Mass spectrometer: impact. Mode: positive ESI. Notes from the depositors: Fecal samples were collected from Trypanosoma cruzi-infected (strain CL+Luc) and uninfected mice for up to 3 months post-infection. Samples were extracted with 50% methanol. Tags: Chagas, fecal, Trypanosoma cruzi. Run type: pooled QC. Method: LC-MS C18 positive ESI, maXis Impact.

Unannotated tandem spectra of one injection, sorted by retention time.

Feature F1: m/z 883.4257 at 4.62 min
{"productMz": [137.064,177.060,201.059,250.148,267.174,298.112,315.137,316.140,323.094,324.099,420.144,422.162,423.161,437.170,439.188,440.192,441.193,493.199,494.200,589.256,590.257,615.235,616.237,617.251,618.255,619.258,843.982,883.414], "rel_int": [51,36,39,119,72,75,205,44,767,162,35,175,37,94,563,183,38,145,36,176,65,104,35,999,418,85,60,119]}

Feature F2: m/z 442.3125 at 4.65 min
{"productMz": [103.080,109.069,117.059,119.089,124.079,130.090,131.075,132.079,135.113,137.064,138.067,145.106,159.116,163.114,177.060,197.137,201.058,207.125,250.156,335.236,351.229,353.249,354.257,369.245,371.262,372.255,389.267,423.285], "rel_int": [242,92,88,90,98,77,999,85,67,199,79,77,68,80,72,79,82,63,88,98,105,416,105,122,179,79,80,107]}

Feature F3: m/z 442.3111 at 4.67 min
{"productMz": [103.080,117.098,120.085,126.026,130.090,131.074,132.076,137.063,140.111,145.104,147.121,157.108,175.119,175.136,177.058,183.119,189.119,228.050,238.179,241.197,242.032,260.044,301.070,323.088,353.245,369.241,371.260,387.255], "rel_int": [227,89,50,58,52,999,89,162,74,51,95,79,46,54,106,68,56,122,45,46,67,89,48,81,82,74,45,62]}

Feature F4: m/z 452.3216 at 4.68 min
{"productMz": [105.075,107.090,109.107,110.076,111.078,112.089,119.091,121.106,123.121,131.090,145.105,149.098,156.081,157.105,159.122,169.103,173.137,177.058,199.152,253.197,271.211,283.203,293.218,397.313,406.312,407.305,415.323,450.300], "rel_int": [134,199,121,805,108,142,136,138,116,149,173,202,999,111,123,104,123,118,117,164,147,208,108,158,671,181,236,136]}

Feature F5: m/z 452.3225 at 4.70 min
{"productMz": [81.075,95.064,95.090,107.089,109.105,110.076,111.078,112.092,121.104,133.105,137.065,145.105,153.094,156.081,157.086,159.118,173.137,185.135,213.166,253.198,283.201,355.226,379.300,397.314,406.310,407.312,408.325,415.327], "rel_int": [61,69,89,69,64,999,76,121,67,84,71,139,61,838,99,86,97,61,64,99,98,87,61,86,623,158,126,63]}

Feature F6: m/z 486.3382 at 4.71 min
{"productMz": [95.090,103.080,117.094,131.075,137.099,145.104,156.084,157.107,173.135,189.114,223.149,225.167,245.050,271.149,287.203,299.141,300.148,307.249,318.284,331.169,332.165,351.182,353.250,355.265,359.165,360.163,361.164,369.248], "rel_int": [73,249,86,999,70,58,88,76,64,62,78,56,74,76,58,67,61,59,57,203,64,92,73,94,664,258,56,60]}

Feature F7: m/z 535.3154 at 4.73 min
{"productMz": [85.033,121.104,126.027,133.105,137.100,144.106,147.121,162.117,213.168,221.190,227.145,231.178,249.188,250.193,319.243,333.206,337.255,338.255,351.221,356.190,374.203,409.311,410.292,411.297,462.269,463.273,464.273,480.279], "rel_int": [117,72,462,73,70,132,85,57,103,53,87,89,353,84,52,49,225,73,73,52,95,144,999,260,528,134,55,180]}

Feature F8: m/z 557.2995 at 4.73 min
{"productMz": [85.031,116.075,126.027,133.099,137.063,145.104,147.123,148.009,159.123,161.137,162.117,169.106,192.107,235.150,267.173,288.200,305.188,333.178,373.204,428.204,431.301,432.275,433.279,443.189,498.211,518.206,554.247,555.247], "rel_int": [203,191,559,182,318,194,148,685,190,164,165,166,926,182,158,154,530,227,242,240,221,999,321,152,246,156,524,321]}

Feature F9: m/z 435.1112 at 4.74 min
{"productMz": [119.090,131.091,133.105,145.104,146.031,147.121,149.100,151.118,159.118,161.136,188.036,199.155,216.109,228.017,228.050,229.003,229.058,230.063,231.051,240.109,253.200,255.214,293.215,308.152,397.312], "rel_int": [33,30,34,53,35,39,32,38,39,62,32,39,70,36,999,34,878,194,53,37,42,47,30,39,51]}

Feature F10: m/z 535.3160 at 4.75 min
{"productMz": [85.033,121.105,126.026,133.106,135.121,144.106,147.120,159.121,208.068,209.138,213.168,227.146,227.182,231.177,241.198,249.188,319.247,337.255,338.258,374.201,409.309,410.293,411.297,462.270,463.272,464.268,480.279,481.283], "rel_int": [39,65,292,45,37,54,41,47,94,52,80,106,43,50,39,174,129,423,116,38,68,382,105,999,351,75,203,38]}

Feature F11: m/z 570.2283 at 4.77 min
{"productMz": [137.064,145.106,159.123,161.134,177.118,223.148,253.202,261.128,337.256,355.271,373.279,453.298,473.328,514.186,516.187,517.189,518.191,518.291,532.195,534.201,535.203,536.205,550.210,552.210,553.214,567.216,568.231,570.220], "rel_int": [137,57,82,50,46,42,39,46,45,84,59,87,52,70,999,385,139,41,62,533,263,80,48,249,115,48,60,416]}

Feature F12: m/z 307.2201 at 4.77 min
{"productMz": [105.073,107.055,121.018,135.084,137.013,137.064,138.095,139.025,144.084,145.086,153.007,155.022,171.018,172.015,223.123,239.114,307.218], "rel_int": [53,74,436,68,423,65,57,73,999,59,275,350,915,96,112,126,50]}

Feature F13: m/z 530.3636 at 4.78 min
{"productMz": [103.081,109.106,121.105,126.026,131.075,132.078,133.091,145.107,147.121,159.119,180.107,189.117,199.150,208.074,213.167,227.149,319.248,337.255,338.259,355.263,368.232,386.238,395.298,401.306,413.305,462.271,463.274,480.280], "rel_int": [211,80,76,98,999,107,56,80,103,64,57,115,68,68,62,93,57,360,111,150,84,88,175,76,60,847,160,102]}

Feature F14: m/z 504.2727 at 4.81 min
{"productMz": [229.162,245.158,335.240,336.243,353.251,354.253,355.264,371.261,372.265,373.267,424.308], "rel_int": [36,30,166,47,371,110,57,999,295,48,61]}

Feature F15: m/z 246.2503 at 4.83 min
{"productMz": [70.070,88.080,102.095,106.091,184.209,202.219,228.236,244.210], "rel_int": [120,378,342,651,98,209,999,67]}

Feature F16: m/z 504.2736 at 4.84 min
{"productMz": [95.088,125.102,133.095,145.106,161.135,173.137,182.084,187.151,197.137,199.150,225.165,229.162,335.239,337.253,353.251,354.255,355.264,371.260,372.265,373.272,385.169,424.307,425.182,425.312,443.191], "rel_int": [36,30,61,32,46,52,44,36,34,34,31,54,83,33,443,162,109,999,351,50,36,47,36,31,71]}

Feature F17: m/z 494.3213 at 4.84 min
{"productMz": [109.105,134.065,136.082,151.117,165.060,175.080,180.106,204.070,245.156,258.189,267.178,277.216,287.168,304.191,312.199,313.181,314.194,323.169,330.209,331.085,331.214,376.215,394.277,395.260,412.287,413.278,430.301,441.290], "rel_int": [110,115,144,112,197,108,146,117,370,275,110,152,292,133,999,360,111,106,711,425,135,312,110,115,144,108,104,158]}

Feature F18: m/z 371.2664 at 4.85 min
{"productMz": [81.076,105.074,107.091,119.089,121.104,131.095,133.104,135.123,145.106,147.083,147.122,149.137,153.094,157.105,159.121,165.098,173.134,187.151,197.136,199.155,216.111,228.052,237.167,270.201,335.239,353.249,355.268,371.262], "rel_int": [289,633,524,289,433,284,300,246,395,229,313,286,218,449,586,215,406,291,233,280,215,320,231,235,342,708,349,999]}

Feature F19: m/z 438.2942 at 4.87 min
{"productMz": [85.034,105.072,119.089,123.048,124.052,126.025,130.070,131.077,137.062,144.107,145.105,147.120,149.064,151.080,159.121,163.079,164.076,177.097,189.095,245.159,249.189,259.169,277.183,278.188,315.205,353.250,379.214,419.247], "rel_int": [523,49,39,869,91,56,52,50,72,188,39,45,74,48,47,210,38,74,40,51,219,57,999,165,42,91,164,49]}

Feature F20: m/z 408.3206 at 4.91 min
{"productMz": [93.075,105.075,107.090,119.089,133.103,135.120,145.105,147.121,149.100,159.122,185.136,193.126,199.152,211.152,213.167,227.184,229.161,245.158,247.171,261.189,313.225,337.249,353.249,355.266,356.270,357.269,371.261,373.278], "rel_int": [48,67,54,61,45,46,94,69,49,111,67,53,77,61,116,69,42,72,69,75,48,64,83,999,228,50,85,90]}

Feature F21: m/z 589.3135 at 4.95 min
{"productMz": [299.141,300.145,346.194,348.210,392.199,405.209,406.214,407.219,421.239,422.243,447.216,464.220,465.227,466.235,467.239,468.241], "rel_int": [235,42,76,146,91,43,116,39,142,40,57,677,665,999,235,31]}

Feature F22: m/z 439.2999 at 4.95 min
{"productMz": [85.069,103.079,109.107,115.081,123.049,131.074,137.064,138.067,145.034,145.104,147.122,149.101,159.119,177.057,185.135,225.169,247.124,267.174,277.183,308.071,351.090,351.234,353.252,371.266,382.326,387.254,422.157,437.266], "rel_int": [105,206,71,86,73,745,999,80,73,92,87,83,82,138,107,100,67,98,119,426,327,166,157,158,73,71,82,66]}

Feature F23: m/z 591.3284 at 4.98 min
{"productMz": [133.089,299.143,300.147,301.114,337.257,343.169,344.172,346.196,348.210,349.213,392.197,406.216,407.213,417.178,419.180,421.238,422.242,435.190,447.216,464.221,465.225,466.234,467.238,468.245,589.303], "rel_int": [32,294,46,38,33,500,197,49,141,37,76,103,58,35,39,141,68,48,43,691,673,999,233,107,232]}

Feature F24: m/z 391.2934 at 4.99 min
{"productMz": [93.075,95.090,105.074,107.090,119.089,121.106,131.089,133.105,135.122,145.105,147.121,157.106,159.121,161.137,171.122,175.152,193.126,199.153,207.142,211.152,213.167,231.177,247.172,261.188,337.253,355.265,356.272,373.274], "rel_int": [133,140,247,392,333,176,134,459,148,278,598,167,353,628,131,178,149,168,378,215,216,160,320,351,126,999,218,293]}

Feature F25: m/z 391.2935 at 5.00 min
{"productMz": [91.058,105.075,107.090,119.090,121.106,133.106,135.122,145.105,147.121,159.122,161.137,171.121,175.115,175.152,187.151,199.151,207.141,211.149,213.166,227.182,229.164,231.177,247.174,261.188,353.247,355.265,356.267,373.277], "rel_int": [141,381,407,478,211,611,150,329,677,405,422,253,174,219,200,273,420,198,291,191,150,208,378,372,153,999,250,361]}

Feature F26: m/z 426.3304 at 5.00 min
{"productMz": [107.090,133.105,135.121,145.105,147.121,149.101,157.107,159.120,161.137,207.141,211.152,213.167,225.168,227.185,245.158,247.173,259.168,261.187,267.071,285.081,353.250,354.255,355.264,356.270,371.261,372.259,373.277,374.279], "rel_int": [176,258,120,226,220,98,115,187,186,146,240,159,173,120,151,340,141,262,124,178,755,147,999,238,451,118,998,200]}

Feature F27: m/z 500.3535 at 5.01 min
{"productMz": [59.057,103.080,109.106,117.095,131.074,132.079,133.105,151.118,161.124,185.135,189.118,199.149,227.183,331.085,337.262,355.263,371.265,399.286,407.160,409.186,425.182,427.193,433.274,441.194,443.198,445.207,462.275,498.365], "rel_int": [73,277,67,145,999,90,71,57,65,60,121,57,55,95,99,83,68,67,61,107,133,202,65,70,103,274,78,55]}

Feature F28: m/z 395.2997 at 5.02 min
{"productMz": [70.071,81.076,109.106,123.121,135.085,147.085,151.079,157.105,161.100,163.080,171.120,175.078,175.115,185.099,189.131,199.113,203.108,227.183,245.194,255.177,273.188,330.246,331.249,339.128,359.273,360.261,377.282,378.285], "rel_int": [263,247,243,178,178,591,431,196,367,455,236,446,322,270,168,165,296,316,607,364,593,895,229,188,834,363,999,200]}

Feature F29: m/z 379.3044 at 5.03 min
{"productMz": [72.086,81.074,95.091,105.075,109.106,119.090,121.105,133.104,147.086,147.121,149.099,149.135,157.107,159.121,171.123,185.138,203.183,227.182,228.235,245.193,255.177,263.205,273.185,344.259,345.267,361.290,362.272,363.275], "rel_int": [390,259,433,160,403,172,205,268,164,201,231,145,152,150,183,186,186,208,462,217,221,231,171,483,216,610,999,207]}

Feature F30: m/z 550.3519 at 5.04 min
{"productMz": [109.105,127.115,145.106,159.120,213.167,227.182,253.198,255.214,363.308,364.310,381.318,382.320,383.326,397.315,399.328,400.332,401.335,417.339,418.343,477.306], "rel_int": [37,38,46,36,43,35,46,66,113,37,999,255,60,43,571,195,32,256,91,44]}

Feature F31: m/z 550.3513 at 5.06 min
{"productMz": [107.089,119.089,133.972,145.106,159.121,173.136,199.150,213.169,241.200,253.199,255.215,271.210,281.232,363.307,364.309,379.303,381.318,382.319,383.328,397.311,398.317,399.328,400.332,415.322,417.339,418.342,455.317,477.306], "rel_int": [36,36,40,44,56,43,40,45,47,56,60,36,52,145,57,75,999,332,40,84,43,557,169,56,258,87,46,49]}

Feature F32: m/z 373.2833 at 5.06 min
{"productMz": [93.075,95.090,105.075,107.090,109.106,116.073,119.088,121.105,131.091,133.105,135.122,145.104,147.122,149.136,157.105,159.121,161.138,199.151,211.151,213.167,228.051,229.054,230.049,247.171,261.192,273.187,355.265,356.270], "rel_int": [67,106,76,188,110,72,73,108,110,158,109,132,198,78,100,188,164,94,67,127,999,154,87,109,63,67,339,67]}

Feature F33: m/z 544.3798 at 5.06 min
{"productMz": [103.080,107.088,131.075,132.079,157.105,233.155,251.179,253.198,271.207,355.262,379.302,383.302,397.313,409.183,411.292,415.320,422.129,425.180,427.192,428.198,429.301,430.303,443.200,443.322,445.208,446.216,461.196,463.214], "rel_int": [318,140,999,167,92,170,130,117,90,111,266,106,172,182,246,111,160,91,255,97,969,227,92,127,296,97,90,93]}

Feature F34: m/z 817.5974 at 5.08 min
{"productMz": [159.120,337.255,355.266,356.269,357.272,373.276,374.280,391.287], "rel_int": [42,99,999,284,34,698,190,43]}

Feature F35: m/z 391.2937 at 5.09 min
{"productMz": [95.090,105.075,107.090,109.105,119.089,121.106,131.091,133.105,135.121,145.105,147.121,149.136,159.121,161.137,173.137,175.151,177.131,185.136,187.151,193.126,195.141,199.152,213.167,227.183,254.206,337.254,355.266,356.270], "rel_int": [88,109,131,110,148,122,98,214,254,176,335,157,568,357,212,127,111,120,95,94,156,188,168,89,104,154,999,280]}

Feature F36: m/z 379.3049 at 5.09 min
{"productMz": [81.075,109.106,123.121,129.074,135.085,147.084,149.065,151.080,157.106,161.100,163.079,164.078,171.121,175.079,175.116,185.100,189.095,189.131,203.111,227.183,245.194,255.178,273.188,290.214,344.261,345.265,361.288,362.290], "rel_int": [120,118,122,103,108,385,86,232,120,181,357,82,124,343,220,140,137,95,162,159,352,205,400,157,918,223,999,239]}

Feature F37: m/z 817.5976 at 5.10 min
{"productMz": [159.121,337.256,355.266,356.269,357.272,373.276,374.280,391.287], "rel_int": [49,110,999,271,35,635,174,32]}

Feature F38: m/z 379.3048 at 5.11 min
{"productMz": [81.075,109.106,123.121,129.074,135.085,147.085,151.080,157.105,161.100,163.079,165.095,171.121,175.079,175.116,185.100,189.095,189.131,199.115,203.110,227.183,245.193,255.179,273.189,290.215,344.262,345.265,361.288,362.291], "rel_int": [132,116,131,121,131,398,270,133,213,368,95,127,363,237,153,133,108,109,180,174,408,204,403,172,999,239,997,248]}

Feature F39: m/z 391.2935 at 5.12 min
{"productMz": [105.074,107.090,109.105,119.090,121.105,131.090,133.105,135.121,145.105,147.121,149.137,157.106,159.121,161.137,171.121,173.136,175.151,177.131,185.137,187.151,195.141,199.152,213.167,319.244,337.255,355.266,356.269,373.276], "rel_int": [120,162,160,200,143,116,256,310,222,348,170,114,602,409,111,243,113,153,146,131,156,175,228,114,381,999,276,123]}

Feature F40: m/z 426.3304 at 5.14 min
{"productMz": [95.088,131.088,133.105,145.104,147.121,149.135,159.121,161.138,171.121,173.136,175.153,185.135,193.127,199.149,207.141,211.154,243.217,255.215,337.256,353.248,354.253,355.266,356.270,360.257,371.259,372.262,373.274,374.281], "rel_int": [76,76,128,96,110,82,227,165,71,66,98,97,87,65,93,90,118,67,183,145,67,999,218,175,219,67,132,80]}

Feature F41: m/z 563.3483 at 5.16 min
{"productMz": [85.033,109.106,121.105,126.026,135.121,144.106,147.122,149.138,159.122,161.137,162.117,259.210,277.220,278.225,361.241,379.251,384.222,402.231,413.307,414.306,431.319,437.340,438.324,439.326,440.328,457.194], "rel_int": [132,31,93,342,80,140,36,44,32,30,37,57,286,61,59,90,64,53,130,33,47,136,999,262,33,39]}

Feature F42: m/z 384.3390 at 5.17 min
{"productMz": [72.086,81.074,93.075,95.089,105.075,107.056,107.089,109.105,119.088,121.105,133.105,135.088,135.121,145.105,147.122,149.136,159.120,231.214,259.208,330.286,341.247,348.293,349.296,351.164,351.238,365.319,366.321,367.162], "rel_int": [184,98,65,102,49,44,71,111,69,77,88,44,49,81,117,87,83,44,76,88,44,999,341,51,62,524,144,72]}

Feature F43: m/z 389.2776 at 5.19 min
{"productMz": [95.090,133.105,143.089,145.105,147.121,157.106,159.120,161.136,171.120,175.115,183.121,185.137,197.136,199.151,209.137,211.152,225.167,227.147,235.151,243.141,245.157,317.232,335.240,336.243,353.250,354.254,355.265,371.261], "rel_int": [210,365,222,336,346,270,452,192,185,224,203,225,251,211,205,205,201,260,196,203,263,260,726,252,999,301,401,332]}

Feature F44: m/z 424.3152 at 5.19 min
{"productMz": [145.105,157.106,159.122,185.137,199.151,209.136,211.152,225.169,227.145,235.150,243.141,245.157,246.162,253.164,271.172,285.187,297.188,307.246,311.203,317.229,335.240,336.243,353.250,354.254,355.264,371.260,372.265,389.271], "rel_int": [50,58,57,56,66,58,50,78,79,80,53,269,53,116,221,87,106,60,78,120,426,105,999,251,72,311,86,95]}

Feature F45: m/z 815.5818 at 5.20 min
{"productMz": [159.121,243.141,245.157,271.171,307.240,317.231,319.245,335.236,336.244,337.255,353.249,354.255,355.265,356.269,371.261,372.262,373.276,374.278,375.281,389.270,390.274,391.283,407.282,408.285,729.968], "rel_int": [41,32,69,68,49,36,31,137,52,104,719,245,999,218,498,125,644,188,36,417,117,56,225,68,32]}

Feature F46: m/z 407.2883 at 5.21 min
{"productMz": [105.074,107.090,119.090,133.104,145.105,147.121,157.105,159.120,161.136,171.120,185.136,197.135,199.150,211.152,213.167,227.148,231.176,243.141,245.155,259.171,307.244,308.247,325.256,335.239,336.245,353.250,354.255,371.261], "rel_int": [117,133,112,120,195,237,162,150,111,129,119,194,194,112,534,197,129,518,148,114,409,112,191,294,115,999,283,390]}

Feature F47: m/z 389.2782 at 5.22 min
{"productMz": [95.090,105.074,107.090,121.105,133.105,135.121,145.105,147.121,149.137,157.105,159.121,161.136,171.122,173.136,177.131,185.136,193.126,199.152,211.152,213.168,225.168,229.161,335.239,337.253,353.249,354.255,355.266,371.260], "rel_int": [225,198,224,330,274,329,396,369,175,187,628,287,177,202,180,269,218,237,195,207,207,166,333,270,777,251,999,355]}

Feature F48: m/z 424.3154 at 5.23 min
{"productMz": [85.033,95.091,133.107,147.121,159.121,161.136,171.120,185.136,199.153,211.153,213.167,227.144,243.142,245.157,249.190,271.176,307.243,317.230,325.254,335.240,336.244,353.251,354.254,355.262,371.261,372.265,373.272,389.270], "rel_int": [81,95,119,118,126,98,80,100,79,141,104,90,151,114,86,127,145,118,94,298,79,999,253,164,551,169,145,89]}

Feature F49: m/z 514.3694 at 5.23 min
{"productMz": [103.080,117.096,131.074,132.078,175.137,189.115,447.295,453.199,464.285], "rel_int": [137,101,999,86,31,51,36,32,100]}

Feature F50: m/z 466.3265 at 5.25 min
{"productMz": [85.034,105.075,107.090,123.048,144.107,145.107,147.122,149.135,159.121,161.136,213.165,277.220,305.213,306.217,317.065,355.264,356.271,373.279,407.243,410.266,419.267,429.231,430.237,437.272,446.280,446.783,447.243,448.248], "rel_int": [190,44,42,297,51,49,40,41,117,47,48,93,373,102,58,287,57,68,78,39,44,218,40,81,209,73,999,246]}

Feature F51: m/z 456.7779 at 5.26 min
{"productMz": [95.089,105.074,107.090,119.090,133.105,135.121,145.105,147.120,149.136,159.122,161.137,173.138,195.139,199.152,319.245,337.256,355.266,356.268,373.276,400.235,409.184,409.242,427.194,428.201,443.206,445.206,446.209,447.209], "rel_int": [79,77,65,83,109,82,144,149,75,183,91,67,75,70,61,129,403,106,80,102,186,99,367,121,105,999,233,66]}
